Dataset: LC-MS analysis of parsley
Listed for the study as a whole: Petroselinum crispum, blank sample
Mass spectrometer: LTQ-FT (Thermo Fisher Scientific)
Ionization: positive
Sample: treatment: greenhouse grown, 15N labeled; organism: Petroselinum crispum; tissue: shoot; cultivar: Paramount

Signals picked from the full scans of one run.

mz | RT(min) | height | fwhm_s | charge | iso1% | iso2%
690.6543 | 13.85 | 4.3e4 | 20 | - | - | -
480.4588 | 13.85 | 4.2e4 | 22 | - | - | -
552.5272 | 13.85 | 3.5e4 | 25 | - | - | -
736.6955 | 13.85 | 3.4e4 | 22 | - | - | -
442.0225 | 13.85 | 2.7e4 | 11 | - | - | -
492.1919 | 13.85 | 2.4e4 | 23 | - | - | -
409.2798 | 13.85 | 2.3e4 | 18 | - | - | -
228.1069 | 13.87 | 7.7e4 | 20 | - | - | -
367.0997 | 13.87 | 3.0e4 | 11 | - | - | -
346.1702 | 13.87 | 2.9e4 | 9 | - | - | -
473.0896 | 13.87 | 2.7e4 | 9 | - | - | -
207.0989 | 13.87 | 2.2e4 | 7 | - | - | -
864.3177 | 13.91 | 6.3e4 | 9 | 1 | 29 | -
459.1106 | 13.91 | 6.0e4 | 8 | - | - | -
234.0972 | 13.91 | 5.1e4 | 9 | - | - | -
685.2390 | 13.91 | 4.7e4 | 8 | - | - | -
325.1127 | 13.91 | 3.1e4 | 13 | - | - | -
885.2465 | 13.91 | 3.1e4 | 7 | - | - | -
343.1232 | 13.91 | 2.6e4 | 9 | - | - | -
355.1233 | 13.91 | 2.2e4 | 9 | - | - | -
622.2182 | 13.94 | 9.9e4 | 9 | - | - | -
641.2489 | 13.94 | 8.5e4 | 9 | - | - | -
650.0429 | 13.94 | 8.2e4 | 16 | - | - | -
329.1439 | 13.94 | 6.0e4 | 8 | - | - | -
552.5383 | 13.94 | 5.4e4 | 16 | - | - | -
442.0338 | 13.94 | 3.9e4 | 23 | - | - | -
427.1703 | 13.94 | 2.9e4 | 7 | - | - | -
581.6196 | 13.97 | 8.9e4 | 16 | - | - | -
645.1631 | 13.97 | 8.5e4 | 5 | - | - | -
526.2268 | 13.97 | 8.2e4 | 11 | - | - | -
480.4711 | 13.97 | 6.2e4 | 16 | - | - | -
662.2130 | 13.97 | 5.4e4 | 12 | - | - | -
242.1232 | 13.97 | 4.3e4 | 14 | - | - | -
409.2905 | 13.97 | 3.8e4 | 13 | - | - | -
137.0804 | 13.97 | 3.6e4 | 5 | - | - | -
381.0624 | 13.97 | 3.3e4 | 13 | - | - | -
334.8765 | 13.97 | 3.2e4 | 16 | - | - | -
356.4795 | 13.97 | 3.1e4 | 15 | - | - | -
317.1570 | 13.97 | 3.0e4 | 11 | - | - | -
284.0965 | 13.97 | 2.9e4 | 16 | - | - | -
